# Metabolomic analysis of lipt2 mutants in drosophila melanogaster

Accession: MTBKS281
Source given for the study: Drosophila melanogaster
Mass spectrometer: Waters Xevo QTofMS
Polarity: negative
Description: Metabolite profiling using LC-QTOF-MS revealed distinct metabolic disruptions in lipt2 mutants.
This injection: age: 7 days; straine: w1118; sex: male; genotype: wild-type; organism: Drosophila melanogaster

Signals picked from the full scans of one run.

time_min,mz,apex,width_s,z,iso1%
0.47,217.004,6.8e1,16,-,-
0.59,132.946,4.2e1,6,-,-
0.59,116.972,3.9e1,8,-,-
0.60,127.001,1.5e2,8,-,-
0.61,352.950,1.0e2,6,-,-
0.61,532.924,7.2e1,4,-,-
0.61,548.902,4.1e1,6,-,-
0.63,141.016,1.2e3,8,1,7
0.63,156.990,1.1e3,8,1,6
0.63,336.971,1.6e2,6,-,-
0.63,434.951,1.4e2,5,1,10
0.63,238.994,1.4e2,5,-,-
0.63,352.946,1.2e2,5,-,-
0.63,320.997,1.1e2,6,1,13
0.63,418.976,9.7e1,7,1,16
0.63,516.955,6.7e1,8,-,-
0.63,614.937,4.3e1,6,-,-
0.63,616.900,3.9e1,6,-,-
0.64,59.015,2.0e2,11,-,-
0.64,142.975,1.4e2,10,-,-
0.64,223.020,8.0e1,6,-,-
0.64,450.921,7.0e1,6,1,20
0.64,271.078,6.5e1,6,-,-
0.64,630.910,6.4e1,7,-,-
0.64,516.946,4.8e1,4,-,-
0.65,271.082,9.7e1,6,-,-
0.65,255.108,7.3e1,5,1,9
0.66,173.103,3.0e2,6,1,10
0.67,236.065,1.5e2,6,-,-
0.67,252.041,8.5e1,7,-,-
0.67,283.031,4.5e1,6,-,-
0.68,201.025,2.5e2,6,1,17
0.68,252.038,1.0e2,6,1,10
0.68,347.089,9.7e1,5,-,-
0.70,331.116,6.7e1,4,-,-
0.71,154.061,1.1e3,6,1,7
0.71,155.063,8.5e1,4,-,-
0.74,88.040,2.6e2,4,-,-
0.74,104.035,1.3e2,5,-,-
0.77,124.007,2.0e3,5,1,5
